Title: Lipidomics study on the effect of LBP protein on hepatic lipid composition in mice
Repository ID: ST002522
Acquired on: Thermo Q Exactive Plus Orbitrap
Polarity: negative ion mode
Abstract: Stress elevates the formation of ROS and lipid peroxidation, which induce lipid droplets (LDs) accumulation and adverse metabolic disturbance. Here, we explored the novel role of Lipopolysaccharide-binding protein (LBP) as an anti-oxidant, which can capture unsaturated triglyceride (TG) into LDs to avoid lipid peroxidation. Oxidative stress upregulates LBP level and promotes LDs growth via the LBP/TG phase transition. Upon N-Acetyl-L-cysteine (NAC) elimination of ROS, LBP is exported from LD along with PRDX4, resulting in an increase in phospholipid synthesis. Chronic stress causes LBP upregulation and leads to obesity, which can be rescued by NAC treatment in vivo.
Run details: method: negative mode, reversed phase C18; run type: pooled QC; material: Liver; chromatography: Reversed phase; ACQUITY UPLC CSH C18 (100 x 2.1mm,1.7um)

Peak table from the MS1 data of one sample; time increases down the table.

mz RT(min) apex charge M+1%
760.2618 2.00 2.1e5 - -
682.2570 2.00 2.1e5 - -
874.2448 2.00 2.0e5 - -
585.3009 2.00 1.7e5 - -
703.3192 2.00 1.2e5 - -
215.0179 2.00 1.2e5 - -
828.2502 2.00 1.1e5 - -
592.2893 2.02 8.0e5 - -
686.2557 2.02 7.2e5 - -
692.2750 2.02 3.9e5 1 35
660.2769 2.02 3.0e5 - -
708.2389 2.02 2.8e5 - -
616.3579 2.02 2.6e5 1 29
600.2831 2.02 1.1e5 - -
624.2882 2.04 6.5e5 1 40
754.2436 2.04 3.3e5 - -
640.2509 2.04 2.6e5 - -
446.0851 2.04 2.1e5 - -
556.3146 2.04 1.2e5 - -
738.2718 2.07 9.7e5 - -
530.2986 2.07 8.7e5 1 30
528.3056 2.07 6.1e5 1 38
1171.6305 2.07 5.8e5 1 56
806.2582 2.07 4.7e5 1 32
511.2870 2.07 4.6e5 1 35
1165.6129 2.07 3.9e5 1 51
557.3170 2.07 3.8e5 - -
654.3067 2.07 3.2e5 1 54
1233.5989 2.07 3.1e5 1 48
1530.9837 2.07 3.0e5 1 67
584.3538 2.07 2.8e5 1 52
540.5580 2.07 2.6e5 - -
624.3476 2.07 2.4e5 - -
745.2911 2.07 2.4e5 - -
812.2757 2.07 2.2e5 - -
753.2359 2.07 2.1e5 - -
666.2719 2.07 2.0e5 - -
594.3383 2.07 1.8e5 - -
377.2703 2.07 1.8e5 - -
722.2931 2.07 1.7e5 - -
1239.6166 2.07 1.6e5 - -
622.2343 2.07 1.6e5 - -
1598.9712 2.07 1.3e5 - -
242.1742 2.07 1.3e5 - -
457.3139 2.07 1.3e5 - -
316.2552 2.07 9.9e4 - -
685.2496 2.09 4.2e5 - -
598.2852 2.09 3.6e5 - -
638.3634 2.09 3.6e5 - -
694.4267 2.09 2.4e5 - -
728.4313 2.09 2.2e5 - -
540.1066 2.09 2.1e5 - -
593.2922 2.09 2.1e5 - -
500.3641 2.09 2.0e5 - -
678.3078 2.09 1.5e5 - -
257.1375 2.09 1.1e5 - -
443.2983 2.09 1.0e5 - -
487.2875 2.11 4.2e5 - -
687.2590 2.11 2.1e5 - -
712.2709 2.11 1.6e5 - -
255.2310 2.14 4.6e5 - -
201.0748 2.14 1.4e5 - -
1197.6433 2.14 1.1e5 - -
656.2968 2.14 1.1e5 - -
295.2255 2.16 8.6e5 1 16
506.3216 2.16 6.0e5 1 33
301.5403 2.16 5.7e5 - -
1015.5922 2.16 5.6e5 1 66
1129.6586 2.16 4.1e5 - -
632.3383 2.16 3.8e5 - -
536.2358 2.16 2.8e5 - -
568.2428 2.16 2.5e5 - -
536.2952 2.16 2.2e5 - -
664.3805 2.16 1.9e5 - -
697.3038 2.16 1.7e5 - -
336.2520 2.16 1.4e5 - -
582.2324 2.18 7.0e5 - -
905.5590 2.18 5.5e5 - -
552.1992 2.18 3.5e5 - -
1083.5796 2.18 1.9e5 - -
1077.5613 2.18 1.6e5 - -
507.3648 2.18 1.5e5 - -
639.3666 2.18 1.3e5 - -
550.3110 2.18 1.2e5 - -
270.2138 2.18 1.1e5 - -
588.2498 2.21 9.5e5 1 29
973.6204 2.21 8.7e5 1 40
764.2870 2.21 2.6e5 - -
927.5411 2.21 2.1e5 - -
510.2331 2.21 2.1e5 - -
572.2237 2.21 1.6e5 - -
542.2443 2.21 1.6e5 - -
686.2898 2.21 1.2e5 - -
566.2587 2.21 1.1e5 - -
786.1920 2.21 8.5e4 - -
702.3167 2.23 5.1e5 1 31
650.2209 2.23 4.8e5 1 29
696.2996 2.23 3.5e5 - -
1041.6066 2.23 2.5e5 1 58
718.2059 2.23 2.4e5 - -
999.6368 2.23 2.3e5 1 79
618.3047 2.23 2.0e5 - -
1109.5942 2.23 1.8e5 - -
537.2528 2.23 1.6e5 - -
832.2730 2.23 1.6e5 - -
267.0715 2.23 1.2e5 - -
506.2856 2.25 4.3e5 1 33
656.2369 2.25 3.2e5 - -
953.5556 2.25 2.4e5 - -
620.1873 2.25 1.7e5 - -
594.2606 2.25 1.6e5 - -
563.2682 2.25 1.6e5 - -
1021.5437 2.25 1.1e5 - -
241.0236 2.25 8.8e4 - -
931.5742 2.27 4.0e5 1 52
735.2914 2.27 3.3e5 - -
578.2163 2.27 3.1e5 - -
493.2387 2.27 1.9e5 - -
692.2046 2.27 1.4e5 - -
624.2197 2.27 1.3e5 - -
227.1270 2.27 1.1e5 - -
682.4259 2.27 9.7e4 - -
608.2490 2.30 7.0e5 1 29
592.3585 2.30 6.1e5 1 35
390.2655 2.30 3.8e5 - -
957.5890 2.30 2.9e5 1 44
478.3313 2.30 2.6e5 - -
744.2223 2.30 2.4e5 - -
729.2743 2.30 2.4e5 1 54
562.2514 2.30 2.4e5 - -
576.2578 2.30 2.3e5 - -
646.2034 2.30 2.1e5 1 43
979.5715 2.30 1.6e5 - -
623.2126 2.30 1.6e5 - -
820.4054 2.30 1.2e5 - -
619.2184 2.30 1.1e5 - -
257.1739 2.30 1.0e5 - -
676.2351 2.32 4.7e5 1 27
682.2530 2.32 4.4e5 - -
306.9353 2.32 2.5e5 - -
797.2601 2.32 2.1e5 - -
714.1901 2.32 1.9e5 - -
699.2385 2.32 1.7e5 - -
812.2088 2.32 1.7e5 - -
698.3553 2.32 1.4e5 - -
1100.5966 2.32 1.3e5 - -
767.2268 2.32 1.3e5 - -
691.1994 2.32 1.1e5 - -
688.2067 2.32 9.3e4 - -
524.3318 2.32 9.2e4 - -
350.2675 2.32 8.7e4 - -
644.2413 2.32 8.2e4 - -
489.2745 2.34 2.6e5 1 31
684.4049 2.34 1.5e5 - -
803.2771 2.34 1.4e5 - -
719.2640 2.34 1.1e5 - -
732.4029 2.34 1.0e5 - -
818.2275 2.34 1.0e5 - -
339.2515 2.34 9.6e4 - -
828.1815 2.34 8.1e4 - -
664.4157 2.36 6.1e5 1 34
698.4208 2.36 1.8e5 1 48
598.2404 2.36 1.7e5 - -
750.2403 2.36 1.6e5 - -
630.2376 2.36 1.4e5 - -
698.2268 2.36 1.3e5 - -
660.3449 2.36 8.8e4 - -
319.2255 2.36 8.5e4 - -
524.2957 2.39 6.8e5 1 27
697.3522 2.39 2.1e5 - -
301.5408 2.39 1.3e5 - -
701.4230 2.41 7.2e5 1 42
318.7350 2.41 6.2e5 - -
691.3942 2.41 5.4e5 1 67
526.3480 2.41 3.9e5 1 39
653.4023 2.41 3.3e5 1 55
215.0306 2.41 1.7e5 - -
247.8078 2.41 1.5e5 - -
218.9805 2.41 8.9e4 - -
718.4132 2.43 1.5e5 1 44
508.3009 2.43 1.2e5 - -
418.2938 2.43 1.0e5 - -
504.3065 2.45 3.5e5 1 31
511.3008 2.45 2.8e5 1 34
622.3307 2.45 2.6e5 1 39
436.2805 2.48 8.1e5 1 23
504.2687 2.48 1.2e5 - -
690.3173 2.50 9.7e4 - -
598.8511 2.52 8.9e4 - -
498.1892 2.52 8.6e4 - -
423.2548 2.52 8.6e4 - -
552.3638 2.54 2.8e5 1 31
580.3588 2.54 1.1e5 1 28
534.2780 2.56 2.0e5 1 23
312.2522 2.56 1.7e5 - -
438.2969 2.56 1.5e5 1 28
266.1494 2.56 9.5e4 - -
462.2962 2.59 2.5e5 - -
384.9328 2.59 1.9e5 - -
582.8773 2.59 1.4e5 - -
452.9198 2.59 1.3e5 - -
362.9384 2.59 1.0e5 - -
602.2661 2.59 8.2e4 - -
301.2152 2.61 3.7e5 1 23
463.2869 2.63 1.9e5 - -
254.9150 2.63 1.6e5 - -
712.4368 2.63 9.2e4 1 38
472.8307 2.63 8.3e4 - -
394.8881 2.66 4.6e5 1 9
514.8898 2.66 2.3e5 - -
762.4134 2.66 2.3e5 1 47
613.3323 2.66 1.3e5 - -
830.4011 2.66 1.3e5 - -
492.3063 2.66 1.0e5 - -
754.4833 2.66 8.7e4 - -
446.9028 2.68 3.5e5 - -
508.8728 2.68 2.2e5 - -
524.8454 2.68 1.9e5 - -
214.9982 2.68 9.6e4 - -
294.9512 2.68 9.5e4 - -
440.8860 2.70 3.0e5 1 8
609.3548 2.70 1.8e5 1 36
384.8724 2.70 1.1e5 - -
368.8867 2.70 8.4e4 - -
316.9456 2.73 2.8e5 - -
489.3043 2.73 1.8e5 - -
576.8603 2.73 1.4e5 - -
592.8331 2.73 1.4e5 - -
530.8629 2.73 1.2e5 - -
338.2678 2.73 9.8e4 - -
322.9020 2.73 9.6e4 - -
691.2606 2.73 9.5e4 - -
520.9068 2.73 8.1e4 - -
297.2413 2.75 7.2e5 - -
254.9372 2.75 9.0e4 - -
462.8757 2.77 1.9e5 - -
402.8822 2.77 9.0e4 - -
720.4416 2.80 1.7e5 1 42
497.3925 2.84 2.6e5 - -
636.3826 2.84 1.7e5 - -
606.3751 2.84 9.7e4 - -
326.2676 2.87 2.8e5 - -
850.2605 2.87 2.0e5 - -
896.2597 2.87 1.2e5 - -
704.2748 2.87 1.0e5 - -
918.2487 2.87 1.0e5 - -
307.0338 2.87 9.3e4 - -
772.3197 2.89 8.0e5 1 39
834.2902 2.89 6.4e5 1 34
230.9539 2.89 4.4e5 - -
210.9478 2.89 3.4e5 - -
277.2151 2.89 2.2e5 - -
908.2925 2.89 1.9e5 - -
750.3257 2.89 1.6e5 - -
778.2751 2.89 1.6e5 - -
652.3788 2.89 1.4e5 - -
772.2581 2.89 1.4e5 - -
798.2403 2.89 1.3e5 - -
755.2912 2.89 1.2e5 - -
463.1718 2.89 1.0e5 - -
394.2547 2.89 9.1e4 - -
818.3125 2.89 8.9e4 - -
620.3204 2.91 9.2e5 1 27
736.2699 2.91 3.6e5 1 39
782.2738 2.91 3.3e5 1 38
713.2803 2.91 3.2e5 - -
710.2881 2.91 2.8e5 1 32
781.2681 2.91 2.7e5 - -
301.5429 2.91 2.4e5 - -
694.3041 2.91 2.1e5 - -
1221.6741 2.91 1.9e5 - -
1295.6784 2.91 1.9e5 1 61
204.9550 2.91 1.6e5 - -
228.9582 2.91 1.5e5 - -
1289.6594 2.91 1.4e5 - -
612.3855 2.91 1.3e5 - -
272.2293 2.91 1.2e5 - -
866.2285 2.91 1.1e5 - -
1357.6482 2.91 1.1e5 - -
752.3159 2.91 1.0e5 - -
239.0906 2.91 9.2e4 - -
1143.6797 2.91 8.7e4 - -
361.1611 2.91 8.5e4 - -
766.3029 2.93 1.0e6 1 33
1159.7059 2.93 7.5e5 1 60
558.3295 2.93 7.2e5 1 32
714.2875 2.93 5.4e5 1 40
1227.6923 2.93 4.2e5 1 68
840.3063 2.93 3.8e5 1 37
626.3168 2.93 3.7e5 1 39
652.3197 2.93 3.2e5 1 45
682.3380 2.93 3.1e5 1 46
902.2764 2.93 2.8e5 1 28
720.3063 2.93 2.6e5 1 42
539.3492 2.93 2.0e5 - -
804.2567 2.93 1.9e5 - -
650.2655 2.93 1.8e5 - -
788.2925 2.93 1.7e5 - -
668.2825 2.93 1.7e5 1 54
828.2729 2.93 1.5e5 - -
568.6033 2.93 1.3e5 - -
762.2906 2.93 1.1e5 - -
970.2644 2.93 1.0e5 1 67
612.3490 2.93 1.0e5 - -
243.1220 2.93 9.4e4 - -
846.2604 2.93 9.0e4 - -
585.3526 2.96 4.8e5 1 35
688.3096 2.96 3.2e5 1 38
667.3979 2.96 1.4e5 - -
639.3547 2.96 1.3e5 - -
539.1858 2.98 3.3e5 1 26
541.1469 2.98 1.5e5 - -
227.0905 2.98 1.0e5 - -
226.7992 3.00 8.4e5 - -
473.1599 3.00 7.1e5 1 29
352.2833 3.00 3.0e5 - -
513.1868 3.00 2.5e5 - -
755.3929 3.00 1.9e5 - -
412.2083 3.00 9.9e4 - -
666.3949 3.02 3.0e5 - -
463.1315 3.02 2.9e5 - -
463.2051 3.02 2.4e5 - -
228.7967 3.02 2.1e5 - -
662.3608 3.02 1.3e5 - -
552.3274 3.02 1.3e5 - -
487.1878 3.02 1.2e5 - -
489.2040 3.02 1.1e5 - -
1071.6550 3.05 4.6e5 1 65
565.2842 3.05 4.1e5 - -
514.1629 3.05 3.5e5 - -
1139.6401 3.05 2.4e5 1 70
301.5389 3.05 2.1e5 - -
563.1698 3.05 1.6e5 - -
309.2049 3.05 1.4e5 - -
626.2353 3.07 5.4e5 1 41
578.2736 3.07 5.1e5 - -
600.2560 3.07 4.7e5 1 39
538.2645 3.07 4.0e5 - -
1045.5734 3.07 3.1e5 1 57
621.2343 3.07 2.5e5 - -
299.2569 3.07 2.2e5 - -
1113.5593 3.07 2.1e5 - -
668.2431 3.07 1.8e5 - -
674.2383 3.07 1.1e5 - -
746.2380 3.09 8.0e5 1 41
1051.5891 3.09 5.9e5 1 51
596.2746 3.09 5.7e5 1 37
752.2551 3.09 5.4e5 - -
625.2282 3.09 5.0e5 - -
564.2676 3.09 4.1e5 - -
646.2564 3.09 3.1e5 - -
570.2017 3.09 2.7e5 - -
594.2864 3.09 2.6e5 - -
693.2153 3.09 2.2e5 - -
662.2737 3.09 2.0e5 1 59
362.8727 3.09 2.0e5 - -
620.2582 3.09 1.8e5 - -
724.3755 3.09 1.5e5 - -
636.2278 3.09 1.5e5 - -
588.2269 3.09 1.4e5 - -
211.1320 3.09 1.3e5 - -
443.2982 3.09 1.0e5 - -
271.2259 3.12 6.1e5 - -
716.2046 3.12 4.3e5 - -
814.2252 3.12 4.2e5 1 31
570.2757 3.12 4.1e5 - -
283.2623 3.12 3.7e5 1 27
632.2536 3.12 3.4e5 - -
655.4688 3.12 3.2e5 - -
822.4204 3.12 3.0e5 - -
622.2369 3.12 2.9e5 - -
1119.5753 3.12 2.8e5 1 63
675.2100 3.12 2.5e5 - -
830.1927 3.12 2.0e5 - -
710.1885 3.12 1.9e5 - -
762.2069 3.12 1.8e5 - -
583.2534 3.12 1.6e5 - -
221.1526 3.12 1.5e5 - -
213.1476 3.12 9.1e4 - -
293.1736 3.14 7.2e5 1 24
386.2709 3.14 5.4e5 - -
578.3429 3.14 3.8e5 1 32
660.3688 3.14 3.1e5 - -
377.2702 3.14 3.1e5 - -
700.2396 3.14 2.8e5 - -
329.2372 3.14 2.8e5 - -
463.2855 3.14 2.3e5 - -
208.0630 3.14 2.1e5 - -
784.1929 3.14 2.1e5 - -
213.1114 3.14 2.0e5 - -
524.2747 3.14 1.9e5 - -
221.0228 3.14 1.8e5 - -
494.3220 3.14 1.8e5 - -
761.2012 3.14 1.7e5 - -
298.2446 3.14 1.7e5 - -
379.2655 3.14 1.5e5 - -
236.1035 3.14 1.4e5 - -
423.2908 3.14 1.2e5 - -
501.2789 3.14 8.9e4 - -
273.1323 3.14 8.3e4 - -
